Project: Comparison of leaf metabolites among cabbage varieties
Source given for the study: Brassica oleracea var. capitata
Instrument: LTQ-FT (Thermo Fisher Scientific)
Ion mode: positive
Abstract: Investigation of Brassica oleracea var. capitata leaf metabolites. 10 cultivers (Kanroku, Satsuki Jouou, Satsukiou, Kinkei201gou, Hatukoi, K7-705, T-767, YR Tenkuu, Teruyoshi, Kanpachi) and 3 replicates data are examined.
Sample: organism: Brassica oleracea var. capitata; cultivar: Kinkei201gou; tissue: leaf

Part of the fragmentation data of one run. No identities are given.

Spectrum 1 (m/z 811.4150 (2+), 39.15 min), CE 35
+++ [30-100%]: [680.0991,736.6574]
++ [10-30%]: [666.1494,722.6799,737.5262,788.1881,1164.5421,1165.5034]
+ [0-10%]: [308.2542,456.2150,538.3755,555.3055,667.1063,681.0217,723.5175,728.1580,729.1067,789.2577,793.1620,793.9933,801.7872,994.5369,1065.5024,1066.5480,1067.4679,1166.5959,1221.5295,1222.5518]

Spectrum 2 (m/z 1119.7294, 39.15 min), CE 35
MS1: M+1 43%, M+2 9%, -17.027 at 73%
+++ [30-100%]: [611.1930,909.7811,940.2867,1003.6733,1075.6975,1077.5365,1091.4978]
++ [10-30%]: [599.5377,601.4955,760.2963,776.6566,948.5745]

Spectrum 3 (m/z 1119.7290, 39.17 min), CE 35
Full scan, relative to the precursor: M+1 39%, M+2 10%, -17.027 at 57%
+++ [30-100%]: [588.5403,596.3210,669.6936,737.3602,753.5930,800.5439,930.8253,962.8076,1022.6792,1070.8987,1101.5474]
++ [10-30%]: [394.1922,583.3505,657.6234,670.6100,749.3104,794.4415,1006.5941,1059.2283]

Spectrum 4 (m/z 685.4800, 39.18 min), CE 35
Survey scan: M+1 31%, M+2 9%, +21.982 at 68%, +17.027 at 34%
+++ [30-100%]: [405.3027,573.5535,587.5303]
++ [10-30%]: [270.7384,299.2894,317.3079,381.4630,427.4247,428.9617,430.0469,476.2668,555.3639,569.0101,572.8832,605.4136,639.2453,667.4016,668.1396]
+ [0-10%]: [267.0115,316.3124,318.9561,407.8586,432.1115,455.3166,585.4890,641.1625,649.3578,670.1522]

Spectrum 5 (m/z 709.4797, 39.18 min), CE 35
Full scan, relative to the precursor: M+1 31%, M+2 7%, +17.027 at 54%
+++ [30-100%]: [597.5647]
++ [10-30%]: [596.7872]
+ [0-10%]: [317.3696,505.0974,579.6140,611.3884,691.5609]

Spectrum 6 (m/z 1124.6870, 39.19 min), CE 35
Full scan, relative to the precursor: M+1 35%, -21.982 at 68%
+++ [30-100%]: [1065.6969,1066.6514]
++ [10-30%]: [1105.6758,1106.6611]
+ [0-10%]: [863.6761,864.6780,898.5400,899.6659,994.6317,995.7096,1037.7175,1038.7177,1061.8386,1062.8331,1067.5658,1095.6251,1096.7267]

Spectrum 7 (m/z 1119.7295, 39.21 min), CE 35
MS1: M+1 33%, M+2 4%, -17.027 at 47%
+++ [30-100%]: [1087.2643]
++ [10-30%]: [672.5949,776.6059,799.4391,1023.9106,1033.2080,1055.5815,1061.5626,1062.5205,1073.6445]
+ [0-10%]: [517.2960,609.1718,833.3507,1091.7166,1101.6293]

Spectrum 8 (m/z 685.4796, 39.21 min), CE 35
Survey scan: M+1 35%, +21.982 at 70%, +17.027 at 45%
+++ [30-100%]: [317.2548,573.3759,648.0842]
++ [10-30%]: [335.2585,340.9563,362.2576,370.0682,415.1450,444.3692,446.4443,515.0964,523.3675,555.6125,587.4672,612.3473,638.9844,640.9374,667.2547]
+ [0-10%]: [308.0017,401.0665,430.3786,449.0900,467.4897,477.5704,544.4637,585.3688,611.5004,636.8624]

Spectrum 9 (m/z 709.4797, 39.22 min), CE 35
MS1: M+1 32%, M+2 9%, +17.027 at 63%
+++ [30-100%]: [597.5901]
++ [10-30%]: [596.8650]
+ [0-10%]: [449.3350,453.2713,495.8757,505.2719,523.2073,541.4557,579.5221,595.6873,611.3270,615.4537,691.2716]

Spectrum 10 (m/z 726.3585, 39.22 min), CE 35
+++ [30-100%]: [596.0009,613.4803,627.4288]
++ [10-30%]: [244.2335,252.2331,315.2105,333.0651,445.3411,467.1573,482.2520,509.2320,540.8339,564.3127,584.4745,595.0452,612.2775,628.6979,651.6672,664.7676,694.4009,707.0298,708.2495]
+ [0-10%]: [279.2538,430.9984,448.4186,504.3448,614.5206,666.8633]

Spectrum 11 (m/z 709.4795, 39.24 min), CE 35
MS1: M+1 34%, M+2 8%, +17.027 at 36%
+++ [30-100%]: [597.5483]
++ [10-30%]: [596.8167]
+ [0-10%]: [523.3466,537.5375,540.4275,561.4944,579.5732,595.5287,611.5638,615.5839,691.2399]

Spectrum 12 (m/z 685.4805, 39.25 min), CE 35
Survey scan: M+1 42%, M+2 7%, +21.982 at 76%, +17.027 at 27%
+++ [30-100%]: [317.3723,476.3566,573.5919,587.5304]
++ [10-30%]: [252.8644,275.2483,366.2950,403.3452,405.3522,458.3615,465.1548,471.5535,475.3985,569.4573,572.9666,605.3423,625.8806,639.2429,652.7822,667.3272]
+ [0-10%]: [247.0493,313.1961,341.0332,398.3320,439.1682,612.5370,642.3463,667.9291]

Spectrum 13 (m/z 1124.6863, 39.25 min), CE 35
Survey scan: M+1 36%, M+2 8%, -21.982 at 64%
+++ [30-100%]: [1065.6334,1066.6162]
++ [10-30%]: [1105.6409,1106.6218]
+ [0-10%]: [863.5026,864.5419,898.5815,899.6240,994.5841,995.6400,1037.6270,1038.6869,1061.7623,1062.6736,1067.5499,1095.6965,1096.6696]

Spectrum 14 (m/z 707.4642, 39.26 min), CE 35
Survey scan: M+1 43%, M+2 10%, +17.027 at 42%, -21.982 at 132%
+++ [30-100%]: [595.5015]
+ [0-10%]: [421.2401,451.3884,471.5523,521.4529,539.4233,559.5075,573.5378,577.5557,590.0750,609.6362,613.5852,675.3329,689.2248]

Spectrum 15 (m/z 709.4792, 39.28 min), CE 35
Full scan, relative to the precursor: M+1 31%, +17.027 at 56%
+++ [30-100%]: [597.5424]
+ [0-10%]: [317.3423,523.6650,541.1616,579.5218,596.5820,611.3756,691.4797]

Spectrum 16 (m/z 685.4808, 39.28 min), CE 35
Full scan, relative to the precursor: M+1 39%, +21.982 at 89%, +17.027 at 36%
+++ [30-100%]: [317.3882,573.3873,587.3832]
++ [10-30%]: [421.0642,505.3491,605.7028,653.3509,667.4277]
+ [0-10%]: [211.2557,337.3307,349.2083,407.1072,529.5248,555.4199,609.3529,610.2297,611.4949,641.6432,643.6159]

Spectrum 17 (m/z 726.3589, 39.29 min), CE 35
+++ [30-100%]: [613.4600,614.3575,627.4365,628.6541,708.1027]
++ [10-30%]: [318.3085,413.1739,469.0715,553.8066,564.3651,596.4651,604.7580,609.3627,685.3098]
+ [0-10%]: [315.3282,329.2749,365.0219,396.4332,403.2975,432.9059,445.3552,463.2067,498.4075,544.8770,595.4518,624.4355,637.3425,690.4537]

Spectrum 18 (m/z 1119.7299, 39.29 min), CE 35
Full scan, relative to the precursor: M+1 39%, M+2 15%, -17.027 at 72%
+++ [30-100%]: [561.9655,583.4136,777.6144,799.5565,837.3418,864.5125,877.7433,927.5317,1008.1650,1023.6226,1083.4832,1101.6782]
++ [10-30%]: [373.3482,487.4680,503.4143,606.5278,736.6724,810.4642,875.2645,896.6611,957.9602,1037.4614,1075.6169,1091.3942]
+ [0-10%]: [1092.6064]

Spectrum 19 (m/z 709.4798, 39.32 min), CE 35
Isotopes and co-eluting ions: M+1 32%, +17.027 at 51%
+++ [30-100%]: [597.4881]
+ [0-10%]: [317.3453,523.5716,537.1591,543.5006,544.6053,579.4920,596.4120,611.5381,677.1075,691.2772]

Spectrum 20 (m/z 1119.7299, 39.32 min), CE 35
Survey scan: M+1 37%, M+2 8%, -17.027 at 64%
+++ [30-100%]: [764.6541,881.9445,1008.5442,1075.5063,1091.6658,1102.9875]
++ [10-30%]: [957.6272,1055.7664,1101.6561]

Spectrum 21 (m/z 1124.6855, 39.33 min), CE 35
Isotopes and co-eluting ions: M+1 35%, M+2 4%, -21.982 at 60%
+++ [30-100%]: [1065.6801,1066.6549]
++ [10-30%]: [1105.6854,1106.6768]
+ [0-10%]: [863.4832,864.5195,898.7324,899.5480,949.6304,994.6458,995.6060,1037.6104,1038.7028,1061.7634,1062.7328,1067.5645,1095.6705,1096.7377]

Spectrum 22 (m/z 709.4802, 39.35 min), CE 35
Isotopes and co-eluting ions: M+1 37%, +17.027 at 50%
+++ [30-100%]: [597.4429]
+ [0-10%]: [317.2340,523.5668,541.4504,579.3967,596.3265,611.4318,691.3936]

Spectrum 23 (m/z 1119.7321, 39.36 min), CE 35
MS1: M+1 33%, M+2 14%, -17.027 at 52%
+++ [30-100%]: [419.2798,685.7416,842.2560,849.5469,957.5422,962.4686,1008.6836,1061.5000,1063.3860,1087.3513,1091.3911,1092.8130]
++ [10-30%]: [824.4261,838.0686,931.9696,1101.8092]

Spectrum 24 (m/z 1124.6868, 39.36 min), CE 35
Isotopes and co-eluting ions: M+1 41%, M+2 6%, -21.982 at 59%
+++ [30-100%]: [1065.6965,1066.6272]
++ [10-30%]: [1105.7089,1106.6909]
+ [0-10%]: [863.5569,864.5963,881.4895,882.5876,898.6501,899.6475,949.6958,994.5889,995.6360,1037.7175,1038.7000,1061.8416,1062.6685,1067.6422,1095.6063,1096.6794]

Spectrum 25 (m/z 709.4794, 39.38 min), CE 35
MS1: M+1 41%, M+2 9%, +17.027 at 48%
+++ [30-100%]: [597.4831]
+ [0-10%]: [499.3514,523.1882,578.8893,579.5797,596.5804,611.4061,626.8328,691.1384]

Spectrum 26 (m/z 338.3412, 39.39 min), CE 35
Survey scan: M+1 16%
+++ [30-100%]: [303.3521,321.2793]
+ [0-10%]: [123.1374,125.1581,128.1569,135.1188,137.1311,142.1242,149.1561,156.1606,163.1642,170.2040,177.1928,179.1931,181.2238,191.2382,193.1304,198.1894,207.1272,209.2205,219.1558,221.2620,226.2175,237.2657,240.2333,254.1930,268.3084,282.3295]

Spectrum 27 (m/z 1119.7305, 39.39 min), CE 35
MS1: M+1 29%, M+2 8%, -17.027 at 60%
+++ [30-100%]: [910.2236,1021.1294,1100.9084]
++ [10-30%]: [491.5629,794.5262,795.4156,946.4573,1076.0298,1091.8937,1102.6423]
+ [0-10%]: [567.0621]

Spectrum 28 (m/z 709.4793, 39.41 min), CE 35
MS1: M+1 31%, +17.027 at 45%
+++ [30-100%]: [597.4483]
+ [0-10%]: [435.2845,453.3417,579.4981,611.6202,691.4509]

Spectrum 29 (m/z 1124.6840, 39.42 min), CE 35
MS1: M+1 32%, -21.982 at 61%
+++ [30-100%]: [1065.6467,1066.6356]
++ [10-30%]: [1105.6783,1106.6429]
+ [0-10%]: [863.7866,864.6091,898.5977,899.6083,994.5996,995.6382,1037.6470,1038.7112,1061.6824,1062.8140,1067.5690,1095.6625,1096.5928]

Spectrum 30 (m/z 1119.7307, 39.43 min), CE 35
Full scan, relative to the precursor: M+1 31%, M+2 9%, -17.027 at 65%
+++ [30-100%]: [486.2358,607.3105,763.5533,849.4103,920.5422,939.3826,1029.1268,1061.4165,1075.4702]
++ [10-30%]: [765.3722,781.8956,1050.6569,1076.0840,1091.9519]

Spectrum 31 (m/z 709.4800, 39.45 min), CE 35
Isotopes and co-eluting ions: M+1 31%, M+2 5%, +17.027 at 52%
+++ [30-100%]: [597.4387]
+ [0-10%]: [505.8259,535.2845,561.3993,579.4781,595.4300,598.1223,611.4805,691.3506]

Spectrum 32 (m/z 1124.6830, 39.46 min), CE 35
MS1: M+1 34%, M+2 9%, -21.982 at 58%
+++ [30-100%]: [1065.6760,1066.6573]
++ [10-30%]: [1105.6619,1106.6477]
+ [0-10%]: [863.5750,864.5026,898.6904,899.6052,948.7002,994.5699,995.5815,1037.7395,1038.7292,1061.6050,1062.7405,1067.6301,1095.6233,1096.7341]

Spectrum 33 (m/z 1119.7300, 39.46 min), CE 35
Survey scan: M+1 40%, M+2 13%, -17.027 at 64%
+++ [30-100%]: [722.5656,877.5940,957.7726,1091.5184]
++ [10-30%]: [623.2477,830.9244,999.5452,1089.1733]

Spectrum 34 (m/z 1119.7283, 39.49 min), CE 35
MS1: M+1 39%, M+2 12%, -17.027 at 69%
+++ [30-100%]: [521.5864,722.6818,818.8049,910.4436,990.8696,1008.3320,1075.6658]
++ [10-30%]: [445.5033,454.1135,602.4757,609.3958,764.6395,878.6554,906.4478,949.4653,956.1748,985.9597,1005.5535,1009.5696,1021.8069]
+ [0-10%]: [877.7764]

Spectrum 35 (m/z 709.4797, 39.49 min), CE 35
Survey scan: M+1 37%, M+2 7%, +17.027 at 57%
+++ [30-100%]: [597.4472]
++ [10-30%]: [596.4518]
+ [0-10%]: [317.3350,471.2217,523.6313,541.4343,579.3578,611.1809,614.4998,691.1464]

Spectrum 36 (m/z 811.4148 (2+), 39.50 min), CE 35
+++ [30-100%]: [680.1159,736.6973]
++ [10-30%]: [681.0316,722.7229,737.5192,788.5350,1164.5514,1165.5574]
+ [0-10%]: [308.2122,439.0856,456.2108,666.1448,666.9457,682.5580,723.5613,728.0205,787.8538,793.1813,794.0168,794.7054,801.8625,994.4586,995.3958,1065.5311,1066.5714,1166.5710,1221.6273,1222.5631]

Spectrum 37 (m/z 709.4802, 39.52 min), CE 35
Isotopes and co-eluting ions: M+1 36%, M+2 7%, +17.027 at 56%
+++ [30-100%]: [597.4711]
++ [10-30%]: [596.5547]
+ [0-10%]: [317.3353,357.4239,523.3981,541.3821,547.1353,560.3565,561.5233,579.3972,611.3741,614.4403,673.2955,690.7758,691.3999]

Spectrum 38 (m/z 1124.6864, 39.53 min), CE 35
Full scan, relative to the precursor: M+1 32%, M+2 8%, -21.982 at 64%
+++ [30-100%]: [1065.6549,1066.6414]
++ [10-30%]: [1105.6315,1106.6472]
+ [0-10%]: [863.4727,864.4486,898.4879,899.6006,949.6515,994.5745,995.6788,1037.7554,1038.6799,1061.6320,1062.7828,1067.6660,1095.6577,1096.6436]

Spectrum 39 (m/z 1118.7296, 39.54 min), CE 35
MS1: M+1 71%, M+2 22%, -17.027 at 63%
+++ [30-100%]: [906.6528,1101.9150]
++ [10-30%]: [761.2491,1091.8162,1101.1760]

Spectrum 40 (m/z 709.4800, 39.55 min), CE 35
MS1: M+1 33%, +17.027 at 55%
+++ [30-100%]: [597.5782]
++ [10-30%]: [596.8102]
+ [0-10%]: [317.3230,523.4818,541.5294,561.5229,579.4145,611.3035,691.3422]

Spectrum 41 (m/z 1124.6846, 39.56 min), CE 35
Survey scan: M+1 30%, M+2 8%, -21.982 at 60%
+++ [30-100%]: [1065.6283,1066.6458]
++ [10-30%]: [1105.6498,1106.6289]
+ [0-10%]: [863.5461,864.4498,898.5530,899.5620,948.5942,949.6735,994.5874,995.5811,1037.6592,1038.7026,1061.7343,1062.7385,1067.6882,1095.5941,1096.6392]

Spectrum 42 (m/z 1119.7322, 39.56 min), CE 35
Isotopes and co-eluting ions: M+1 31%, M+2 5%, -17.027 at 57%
+++ [30-100%]: [485.6627,540.4368,668.1947,764.3706,780.0717,962.5923,1008.7927,1073.7913]
++ [10-30%]: [634.5073,948.4928]

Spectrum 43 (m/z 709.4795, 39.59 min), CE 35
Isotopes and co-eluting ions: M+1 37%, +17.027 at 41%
+++ [30-100%]: [597.4024]
+ [0-10%]: [448.1899,453.2090,471.0777,505.5060,523.4682,561.4238,598.0510,611.4973,691.3018]

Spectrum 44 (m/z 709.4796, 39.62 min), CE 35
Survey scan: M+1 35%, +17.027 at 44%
+++ [30-100%]: [597.5084]
+ [0-10%]: [453.0497,537.0769,561.6304,579.4487,596.5720,611.3419,690.7563,691.4987]

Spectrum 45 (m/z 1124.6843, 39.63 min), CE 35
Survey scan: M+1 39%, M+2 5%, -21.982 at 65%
+++ [30-100%]: [1065.6721,1066.6577]
++ [10-30%]: [1105.6179,1106.6357]
+ [0-10%]: [863.5945,864.5237,881.3853,898.5652,899.5026,948.6627,994.4781,995.6329,1037.5635,1038.6665,1061.6497,1062.6782,1067.6379,1095.7078,1096.7249]

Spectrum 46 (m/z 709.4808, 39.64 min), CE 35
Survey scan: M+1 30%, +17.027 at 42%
+++ [30-100%]: [597.4058]
+ [0-10%]: [317.3369,523.4430,561.4134,579.4183,611.4046,691.3517]

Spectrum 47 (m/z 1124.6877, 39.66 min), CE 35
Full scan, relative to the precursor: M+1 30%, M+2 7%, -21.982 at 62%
+++ [30-100%]: [1065.6519,1066.6279]
++ [10-30%]: [1105.6346,1106.6749]
+ [0-10%]: [863.4186,864.4230,898.6724,899.5999,948.6292,949.6879,994.5875,995.6606,1037.6964,1038.6809,1061.6193,1062.6536,1095.6379,1096.6332]

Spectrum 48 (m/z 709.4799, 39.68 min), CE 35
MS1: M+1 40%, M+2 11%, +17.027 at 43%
+++ [30-100%]: [597.5698]
++ [10-30%]: [596.6447]
+ [0-10%]: [275.3348,435.0165,579.3060,611.4954,615.5934,638.4160,691.3027]

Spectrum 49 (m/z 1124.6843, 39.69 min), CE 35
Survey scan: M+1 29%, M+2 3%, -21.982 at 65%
+++ [30-100%]: [1065.6934,1066.6375]
++ [10-30%]: [1105.6400,1106.6207]
+ [0-10%]: [863.4052,864.5918,881.5951,898.5902,949.6188,994.5896,995.6458,1037.6467,1038.6897,1061.6276,1062.6249,1095.6526,1096.7241]

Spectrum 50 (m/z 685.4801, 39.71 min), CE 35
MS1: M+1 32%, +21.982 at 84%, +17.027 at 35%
+++ [30-100%]: [455.2732,573.4047,587.3752,667.2514]
++ [10-30%]: [267.2864,301.1118,331.0573,355.0921,401.4275,424.1756,476.4362,553.2925,627.3473,634.9603,652.7120,657.3805]
+ [0-10%]: [218.9872,255.2581,327.0668,333.8143,339.2323,343.0742,417.1642,429.8165,445.6614,473.1296,485.3998,612.4944]

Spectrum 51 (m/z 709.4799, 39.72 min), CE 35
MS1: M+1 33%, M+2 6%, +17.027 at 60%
+++ [30-100%]: [597.4548]
++ [10-30%]: [596.7090]
+ [0-10%]: [317.3536,505.4266,523.6091,541.5177,579.5096,611.3477,691.3507]
